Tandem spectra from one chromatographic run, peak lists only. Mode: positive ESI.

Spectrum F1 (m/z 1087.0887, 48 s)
#m/z;Relative
922.0124;100
166.0855;33
923.0112;28
664.7565;6
924.0294;5
390.1463;5
528.2542;5
120.0809;4
188.0691;4
922.4609;3

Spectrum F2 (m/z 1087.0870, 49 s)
#m/z;Relative
922.0114;100
166.0861;15
923.0110;15
922.1517;7
167.0867;7
924.0066;6
120.0811;6
151.0726;6
387.1914;4
656.1281;4
342.1667;4
397.2170;4
924.0801;3

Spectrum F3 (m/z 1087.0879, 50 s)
#m/z;Relative
922.0110;100
923.0120;28
166.0858;10
795.3572;4
120.0798;4
188.0659;4
583.6979;4
692.3194;4
890.4094;4
924.0231;4

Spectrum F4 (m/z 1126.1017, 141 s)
#m/z;Relative
205.0967;100
188.0694;81
922.0015;25
943.9799;21
923.0197;20
146.0571;15
203.0501;13
206.0999;12
837.1387;10
189.0729;10
652.5133;10
657.2953;9
391.2470;9
118.9670;8
207.0984;8
379.2067;8
118.0624;7
942.6070;7
144.0967;7
147.0612;7
393.2156;7
529.1097;7
674.3817;7
226.0782;7
859.8140;7
280.1358;6
913.6109;6
73.9400;6
779.2825;6
202.0065;6
939.7413;6
370.2444;6
681.5817;6
227.0447;6
828.1215;6
66.9187;5

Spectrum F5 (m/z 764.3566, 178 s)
#m/z;Relative
764.3676;100
260.1232;78
591.7704;18
215.1382;17
455.2156;16
261.1232;14
691.3281;13
659.2755;13
346.1719;13
218.8407;12
729.3414;11
748.3466;11
634.8148;11
643.2885;11
728.3414;10
145.0599;10
642.3027;10
415.2331;10
712.3492;10
261.1571;10
548.8288;10
303.1829;9
700.3291;9
401.2065;9
485.7802;9
635.3003;9
641.7767;9
692.3823;9
357.1764;9
441.2649;9
446.1663;9
597.3058;9
658.2942;9
761.3478;8
299.1329;8
562.7845;8

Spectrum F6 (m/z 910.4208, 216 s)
#m/z;Relative
790.3799;100
910.4231;73
244.1635;35
892.3990;30
791.3885;29
874.3901;27
792.3756;16
518.2577;15
875.3959;14
772.3604;13
793.3917;13
441.2516;12
329.2321;11
755.3869;11
328.2245;10
212.1081;10
413.2284;10
892.4448;10
203.1041;9
230.1105;9
893.4208;9
370.1950;9
245.1715;9
400.1553;9
440.2528;9
489.2933;8
756.3979;8
894.4255;8
856.4038;8
772.3998;8
619.3173;8
229.1560;8
759.3763;7
876.4125;7
245.2227;7
279.1645;7

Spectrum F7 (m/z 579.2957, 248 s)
#m/z;Relative
229.1533;100
230.1108;41
212.1001;33
230.1537;30
326.1713;23
569.2398;23
227.1015;22
392.1833;22
354.1654;20
116.0704;20
298.1779;19
263.1381;18
495.0870;18
350.1558;17
448.2159;17
450.1865;17
256.1379;15
320.2032;15
363.6508;15
534.2184;15
576.4044;15
102.1226;15
244.1318;14
254.1502;14
344.1887;14
360.1943;14
89.0258;14
183.1133;14
226.1235;14
338.2327;14
245.1133;14
390.2410;14
394.2141;14
577.7668;14
187.0727;14
199.1376;14

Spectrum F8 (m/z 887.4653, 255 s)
#m/z;Relative
887.4669;100
627.3490;82
383.2269;53
480.2821;48
365.2166;37
384.2259;25
229.1546;22
512.2871;19
628.3447;18
661.3320;17
402.6850;16
698.3110;16
557.1309;15
627.4357;15
230.1631;14
772.4056;14
175.0715;14
286.2272;14
505.9650;14
790.4169;14
809.8253;14
527.2817;14
341.1758;13
487.2227;13
885.3931;13
442.6565;13
628.3787;13
836.3617;13
873.4839;13
215.0636;13
331.1698;13
419.1578;13
530.3038;13
727.8992;12
240.2368;12
472.3098;12

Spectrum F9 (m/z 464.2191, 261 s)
#m/z;Relative
407.6754;100
464.2157;51
408.1787;45
408.6737;27
229.1540;24
136.0790;17
358.1365;16
359.1404;16
235.1433;16
414.6835;13
110.0679;12
225.0899;11
462.1693;11
415.2560;11
419.5163;11
297.1388;11
368.3953;11
441.2150;11
262.1187;11
456.7009;11
240.9924;10
167.0563;10
128.1061;10
201.0526;10
215.1337;10
321.1822;10
409.1817;10
118.1596;9
416.1436;9
231.1064;9
306.1498;9
340.0265;9
167.0743;9
340.1842;9
416.2081;9
340.1585;9

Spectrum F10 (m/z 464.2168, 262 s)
#m/z;Relative
407.6733;100
408.1761;44
464.2169;36
408.6849;35
136.0766;17
251.1504;15
229.1612;14
350.6693;14
336.1446;14
377.6750;14
358.1442;13
177.0023;13
326.9939;12
449.1969;12
84.0827;12
442.7027;12
151.0658;12
268.1587;12
130.0620;12
250.1569;12
134.0458;11
251.2302;11
185.1742;11
360.1582;11
442.2092;11
301.0856;11
371.1781;11
233.1204;11
116.0746;10
284.1961;10
94.0637;10
141.1056;10
363.2698;10
233.1708;10
245.1290;10
255.1716;10

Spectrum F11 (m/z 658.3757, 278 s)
#m/z;Relative
245.1126;100
583.3179;26
376.2226;16
584.3223;14
523.8148;13
314.1790;13
132.1012;11
397.2494;11
410.7498;10
344.1817;9
342.1841;9
296.1992;9
555.3193;9
101.0726;9
474.2807;9
455.2562;8
652.3199;8
200.1375;8
473.2782;8
486.2664;8
227.0964;8
340.7048;8
455.3353;7
229.1212;7
246.1134;7
465.7573;7
130.1005;7
286.1734;7
415.7412;7
634.6404;7
321.1286;6
124.1102;6
167.1205;6
596.3200;6
600.3122;6
115.9571;6

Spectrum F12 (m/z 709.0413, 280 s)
#m/z;Relative
200.1381;100
228.1348;53
633.3323;29
245.1130;21
632.9957;14
633.6690;12
583.3257;12
325.1911;11
455.2629;11
595.3152;10
634.0143;10
374.2250;9
426.2289;9
186.9692;9
425.2171;9
572.1899;9
183.1205;9
610.3775;9
616.1840;9
425.7067;8
264.1500;8
633.9691;8
633.9776;8
86.0971;8
638.3414;8
344.1818;8
492.3346;8
570.6787;8
663.8548;8
433.7138;7
622.3108;7
116.0769;7
604.8452;7
137.0894;7
246.1095;7
579.2014;7

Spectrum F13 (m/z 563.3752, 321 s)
#m/z;Relative
563.3747;100
162.0304;19
286.1801;16
295.0384;15
265.1074;14
332.8324;13
455.2547;13
200.7961;12
284.3335;12
88.0344;12
419.2678;12
360.0903;11
257.1442;11
492.9262;11
279.0719;11
318.0121;11
412.9782;11
198.9104;10
454.9960;10
298.1641;10
444.8677;10
357.1201;10
432.9609;10
435.2265;10
358.9444;9
416.8980;9
258.9676;9
353.9827;9
439.0795;9
428.1966;9
215.9741;9
275.9457;9
465.0883;9
514.3525;8
382.8384;8
176.8568;8

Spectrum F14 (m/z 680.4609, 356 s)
#m/z;Relative
680.4605;100
339.0083;18
280.9982;16
495.4013;16
424.9943;15
512.3171;15
363.8803;14
297.1903;14
437.2006;14
592.1627;14
131.0000;14
424.9370;14
343.1422;13
115.0385;13
675.2700;13
292.9117;12
295.9886;12
440.9354;12
531.3711;12
297.0087;12
384.7899;12
564.9384;12
597.0829;11
413.0190;11
678.5646;11
422.9559;11
370.8376;10
495.9944;10
566.3425;10
604.0934;10
436.8707;10
527.2777;10
460.3976;9
604.8510;9
652.8029;9
311.9406;9

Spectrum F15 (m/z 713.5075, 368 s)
#m/z;Relative
299.3045;100
282.2785;24
300.3088;13
301.3140;11
437.1898;11
283.2782;10
303.0965;6
326.9041;6
97.0994;6
299.1123;6
438.1903;6
533.1135;6
99.0543;5
188.9562;5
244.9617;5
247.1726;5
516.2930;5
328.9380;5
301.8104;5
471.1424;5
430.2641;5
548.8755;5
649.1100;5
332.0641;4
535.0016;4
556.2916;4
122.0987;4
363.9559;4
602.3109;4
224.8602;4
337.0199;4
489.8944;4
336.2466;4
486.0520;4
365.1895;4
569.4688;4

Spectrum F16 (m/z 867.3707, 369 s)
#m/z;Relative
453.1663;100
454.1714;33
455.1685;14
456.1684;5

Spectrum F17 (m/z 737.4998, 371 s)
#m/z;Relative
737.5027;100
437.1914;35
439.1898;19
438.1880;17
664.0088;16
350.2747;15
117.1030;14
547.9210;13
115.0790;13
554.9559;13
625.0018;12
693.0729;12
424.1092;12
607.0671;12
638.0002;12
175.1320;11
481.9409;11
538.9678;11
234.1717;11
401.1586;11
630.4905;11
164.9151;10
182.9599;9
285.1184;9
388.1505;9
647.0451;9
582.1525;9
735.4920;9
456.9698;8
515.0966;8
624.8229;8
349.0257;8
610.9623;8
624.0778;8
644.0247;8
716.9353;8

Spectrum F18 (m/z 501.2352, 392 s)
#m/z;Relative
335.1520;100
317.1402;69
353.1614;67
409.1838;67
410.1936;42
354.1606;32
336.1546;24
411.1879;24
225.1165;18
409.2778;17
371.1013;17
230.9793;16
281.0645;16
281.7815;16
353.2050;16
339.0335;14
141.0394;14
242.2019;13
352.3350;13
167.0228;13
187.0590;13
88.9526;13
227.7429;13
134.0158;13
337.1499;12
312.2878;12
213.0915;11
257.0421;11
329.1577;11
334.1973;11
356.3239;11
494.2155;11
80.9462;10
450.9637;10
413.2609;10
227.8779;10

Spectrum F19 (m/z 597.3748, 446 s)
#m/z;Relative
319.2228;100
320.2257;23
301.1383;19
302.1386;8
595.3793;6
321.2276;4
353.1988;3
246.0829;3
277.1025;3

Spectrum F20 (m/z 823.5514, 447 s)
#m/z;Relative
527.3173;100
528.3216;28
529.3348;16
319.2216;7
527.3840;7
357.1843;7
635.3613;4
529.3834;4
379.1597;4
358.1901;4
447.0377;4
381.2606;4
789.1907;4
297.1179;4
523.4677;4
821.5318;4
211.1293;4
528.3979;4
356.1325;4
135.0534;3
494.2198;3
527.1683;3
183.1320;3
382.2705;3
502.0552;3
156.0638;3
283.9915;3
357.0935;3
429.1223;3
456.2007;3
497.8370;3
544.5986;3
729.4229;3
169.0430;3
341.2031;3
359.1363;3

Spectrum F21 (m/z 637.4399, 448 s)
#m/z;Relative
341.2049;100
342.2243;18
631.4289;16
247.2036;15
133.0831;13
375.2074;13
371.2122;12
384.1734;12
282.1252;12
372.2202;11
132.9799;10
338.1126;10
319.2196;10
353.2833;10
306.3825;10
311.2838;10
339.2787;10
343.2057;10
596.8439;9
340.2974;9
455.0253;9
492.1669;9
165.0836;9
321.0643;9
577.4181;9
447.2058;9
518.2864;9
514.2889;9
519.1648;9
562.2880;9
331.1599;8
353.1988;8
363.0914;8
367.1749;8
465.5339;8
543.2817;8

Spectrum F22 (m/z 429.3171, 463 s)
#m/z;Relative
429.3159;100
270.9101;13
152.1428;12
371.1477;12
230.1495;10
121.0624;10
109.1003;8
251.0508;8
324.3220;8
419.1337;8
301.1133;7
393.8978;7
342.1119;7
300.2619;7
307.1838;7
289.0392;7
421.7670;7
311.3018;6
413.2654;6
397.1912;5
260.1335;5
176.0885;5
391.1094;5

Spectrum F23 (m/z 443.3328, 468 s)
#m/z;Relative
443.3328;100
346.8493;15
113.0642;14
98.9613;13
209.1186;13
338.2912;13
140.9050;12
441.4448;11
170.1124;11
123.0429;11
340.1989;11
269.0482;10
435.2433;10
372.2093;10
120.0405;9
247.9704;9
178.8798;9
267.1278;9
313.2022;9
441.3445;9
232.0049;9
357.2443;9
181.1201;8
440.3970;7
283.2687;7
295.1649;7
315.0026;7
202.1082;7
330.1362;7
441.3988;7
272.9425;6
399.2461;6
385.1994;6
438.7798;6
298.2432;5
441.2986;5

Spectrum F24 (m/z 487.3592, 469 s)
#m/z;Relative
487.3591;100
343.2213;14
437.2363;11
103.0387;11
485.2374;11
341.1418;10
190.0208;10
437.0784;10
228.2324;10
310.9862;9
350.2935;9
372.1671;9
419.1785;9
119.0862;8
316.8965;8
264.9069;8
138.1226;8
122.0636;8
437.1823;8
166.9870;8
245.0925;8
330.9964;7
140.0662;7
240.9276;7
449.9136;7
338.0719;7
286.1332;7
373.1649;7
445.0021;7
80.9338;6
437.8809;6
367.2668;6
431.0110;6
373.0573;6
116.0685;5
370.0799;5

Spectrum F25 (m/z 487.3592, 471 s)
#m/z;Relative
487.3571;100
319.9541;10
119.0037;10
207.0126;10
139.0750;9
457.1909;8
363.8838;8
411.2510;8
241.0509;7
241.0880;7
316.9848;7
367.9031;7
262.9077;6
184.1018;6
298.1057;6
206.1069;6
256.8605;6
155.1068;6
184.9471;5
419.1731;5
435.0233;5
429.2832;5
343.2340;5
345.2499;5
485.2852;5
313.0121;5
330.2119;4
348.7584;4
244.8652;4
431.1057;4

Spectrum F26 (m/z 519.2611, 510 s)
#m/z;Relative
519.2637;100
251.0445;27
184.8959;14
236.1534;13
307.1016;13
203.0901;13
207.0242;12
345.2180;11
135.0836;11
516.3542;11
194.0676;11
98.0577;10
230.1978;10
308.1183;10
242.8539;9
517.3415;9
349.2006;9
215.1775;9
305.2046;9
416.3304;9
279.1053;8
406.1875;8
309.1346;7
435.2061;7
462.3233;7
330.8555;7
363.1716;7
456.2991;7
253.1055;7
364.1724;6
266.7804;6
457.3486;6
517.2333;6
517.2876;6
372.0982;6
209.1893;5

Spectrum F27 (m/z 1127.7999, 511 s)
#m/z;Relative
465.3538;100
466.3564;31
466.4099;12
467.3569;8
685.4358;3
186.0328;3
385.6754;3
1062.4988;3

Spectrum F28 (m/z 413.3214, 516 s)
#m/z;Relative
413.3224;100
248.9917;10
121.1012;9
118.9690;9
371.1594;9
314.2019;8
153.0587;8
172.0571;8
369.2197;8
140.9733;7
202.0035;7
214.1811;7
254.8159;7
80.9480;6
185.8836;6
204.1054;6
129.0460;6
371.2393;6
241.9962;6
375.2604;6
301.1337;6
352.3500;6
411.3436;6
183.0702;6
228.1361;5
410.4706;5
380.3802;5
125.9908;5
303.1829;5
337.2096;5
407.9277;5

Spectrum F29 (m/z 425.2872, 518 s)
#m/z;Relative
425.2866;100
300.1001;2
301.1376;2
176.0727;2
406.1916;2
423.2422;2
84.0810;2
223.8748;2
371.9410;1
383.0022;1
203.0647;1
281.1753;1
297.9997;1
334.2341;1
299.1951;1
90.9550;1
295.1513;1
366.8214;1
182.1007;1
294.7860;1
316.8754;1
423.3690;1
423.5004;1
264.1924;1
362.3273;1
413.0999;1
364.2521;1
211.0335;1
279.8398;1
324.3216;1
382.3295;1
129.1003;1
420.8164;1
327.2940;1

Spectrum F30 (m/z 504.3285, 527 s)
#m/z;Relative
504.3262;100
236.1258;34
444.3094;33
190.1181;29
208.1397;28
254.1350;25
392.2007;23
332.1792;19
283.1515;14
365.2123;13
119.0298;13
192.1256;13
247.0852;12
371.1768;12
193.1077;12
242.9312;12
107.0728;11
122.1009;11
241.0757;11
306.8214;11
502.3048;11
145.0982;11
151.0755;11
243.8492;11
288.9445;11
445.4088;11
237.1227;10
333.1735;10
229.1131;10
445.3082;10
180.1342;10
295.8174;10
191.1266;10
193.0746;9
329.2049;9
422.1302;9

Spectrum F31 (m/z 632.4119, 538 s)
#m/z;Relative
632.4106;100
301.2117;24
572.3917;23
460.2681;16
464.2638;16
302.2089;14
518.2655;12
205.1518;11
190.0808;11
411.6862;11
630.3940;10
348.1509;10
520.2786;10
269.0935;10
292.2278;10
452.2944;10
405.3340;9
521.2943;9
332.2268;9
482.3378;9
219.0671;9
378.2661;9
472.2794;9
629.3903;9
167.7970;8
495.4394;8
297.0699;8
331.2114;8
399.1979;8
629.3177;8
213.1059;8
576.3900;8
120.0882;8
309.1446;8
413.2794;8
470.5395;8

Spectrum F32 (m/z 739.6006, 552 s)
#m/z;Relative
381.2958;100
382.2969;31
164.0084;30
697.4714;14
415.2222;14
737.4249;12
599.4958;12
737.5015;12
698.4681;11
577.5168;11
736.4868;9
655.4002;9
146.9141;9
239.2364;9
384.3101;9
383.2274;9
491.0125;9
131.0363;8
228.9084;8
245.0643;8
120.9722;8
598.4712;8
287.2842;8
551.5145;8
607.3806;8
241.1435;8
534.0133;8
565.5145;8
736.5814;7
145.9975;7
341.2995;7
439.2002;7
539.3278;7
380.0817;7
455.2673;7
628.4556;7

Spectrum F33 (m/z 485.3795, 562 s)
#m/z;Relative
485.3851;100
329.1796;13
228.2383;12
411.3559;12
197.1564;10
379.2259;9
265.0589;9
135.1136;8
339.2424;8
184.8787;8
376.3280;7
207.0612;7
304.2258;7
437.1323;6
401.2623;6
482.3339;5
483.2293;5

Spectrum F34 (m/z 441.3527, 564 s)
#m/z;Relative
441.3568;100
438.4919;19
253.2096;12
175.0084;12
189.1611;12
400.2711;12
343.1934;11
120.0796;11
123.0472;11
345.1476;10
295.1831;10
107.0480;9
167.0305;9
340.3122;9
424.2237;8
439.3291;8
370.2975;8
399.2412;8
438.2798;8
439.5042;8
438.3964;8
184.8900;7
406.3833;7
182.8953;7
372.1743;7
439.5376;7
309.1586;7
301.2820;6
265.2432;6
385.2341;5
354.3416;5
422.3791;5
371.1626;4

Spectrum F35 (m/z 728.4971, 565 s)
#m/z;Relative
685.4349;100
686.4381;54
687.4400;15
728.5072;15
175.1321;6
685.5285;5
591.5139;5
724.4361;4
157.1012;4
671.4880;4
112.0770;4
158.1219;4
509.0685;4
685.7350;4
584.4329;4
415.1746;4
559.4559;4
244.1689;3
187.1215;3
682.4272;3
331.2276;3
687.5458;3
186.1222;3
303.2763;3
354.7422;3
610.0240;3
192.1861;3
241.0775;3
118.1033;3
255.1651;3
273.1855;3
373.0493;3
589.5199;3
593.9875;3
619.0967;3

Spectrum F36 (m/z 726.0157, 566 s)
#m/z;Relative
685.4350;100
686.4352;48
687.4460;15
551.4991;8
273.1818;7
186.1242;7
723.4214;6
215.1448;6
117.0929;5
245.1357;4
311.1119;4
175.1278;4
363.2466;4
607.4784;3
611.1288;3
688.4324;3
293.2039;3
663.4516;3
521.5635;3
163.9031;3

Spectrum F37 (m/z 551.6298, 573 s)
#m/z;Relative
549.3313;100
551.6306;55
491.3338;26
221.0420;24
379.2103;22
183.0696;20
121.0575;19
185.0861;19
411.3155;19
301.1269;18
489.3158;18
437.2019;17
439.2419;16
425.8058;15
263.1140;15
377.1891;15
137.0615;15
236.0524;15
258.8236;15
328.9307;15
517.2464;15
165.0530;15
177.0895;14
377.2037;14
157.1211;14
231.1637;14
234.1139;14
239.0618;14
316.9352;14
491.5192;14
403.2318;14
113.1275;13
154.0860;13
291.1416;13
333.1879;13
501.4366;13

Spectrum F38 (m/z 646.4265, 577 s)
#m/z;Relative
646.4267;100
280.1572;30
586.4017;27
534.3132;21
234.1506;19
403.2086;15
262.1425;15
644.4143;13
364.1683;12
474.2784;12
587.4067;11
584.4008;10
111.0419;10
281.1595;9
362.1534;9
278.0168;9
89.0614;8
149.1004;8
216.0881;8
548.4005;8
576.3873;8
233.1750;8
208.1496;8
343.1052;8
537.2651;8
566.7207;8
147.0443;8
193.0884;8
244.1286;8
391.2547;8
502.3942;8
351.1645;7
353.0446;7
418.3728;7
235.1493;7
363.1636;7

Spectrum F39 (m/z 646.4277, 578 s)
#m/z;Relative
646.4314;100
234.1489;16
586.4053;16
534.3069;11
280.1523;10
262.1448;10
644.4119;8
241.1029;7
535.3113;7
422.1693;7
362.1512;7
472.2810;5
478.2798;5
283.1203;5
589.3727;5
643.4209;5
474.2816;5
207.1386;5
235.1512;5
375.2432;5
474.3507;5
587.4081;5
133.1031;5
395.9002;5
475.2880;4
205.0845;4
263.1397;4
478.2494;4
237.9773;4
404.2477;4
307.1416;4
87.0480;4
642.9324;4
130.1616;4
438.2923;4
188.1460;4

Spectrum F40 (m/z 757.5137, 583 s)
#m/z;Relative
757.5099;100
117.0896;42
186.1274;42
302.2131;29
175.1295;28
755.5336;24
157.1064;24
280.1496;22
233.1726;22
176.1358;20
331.7271;20
291.2126;18
217.1061;18
346.8083;17
754.5184;17
215.1408;17
184.0802;16
755.5095;16
455.1825;15
273.1965;15
78.0501;14
545.3599;14
216.1523;14
451.3396;14
476.8222;14
244.1720;14
603.4108;14
118.0902;14
303.0548;14
473.1785;14
285.2325;13
587.4838;13
699.5722;13
754.6537;13
516.3060;12
552.9439;12

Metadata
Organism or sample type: Pseudomonas aeruginosa
Instrument: maXis
Preparation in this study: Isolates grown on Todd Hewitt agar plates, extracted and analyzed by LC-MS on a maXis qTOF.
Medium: Todd Hewitt agar
Material: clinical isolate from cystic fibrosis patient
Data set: CF Strains Todd Hewitt Agar
Keywords: Cystic fibrosis, bacterial isolates
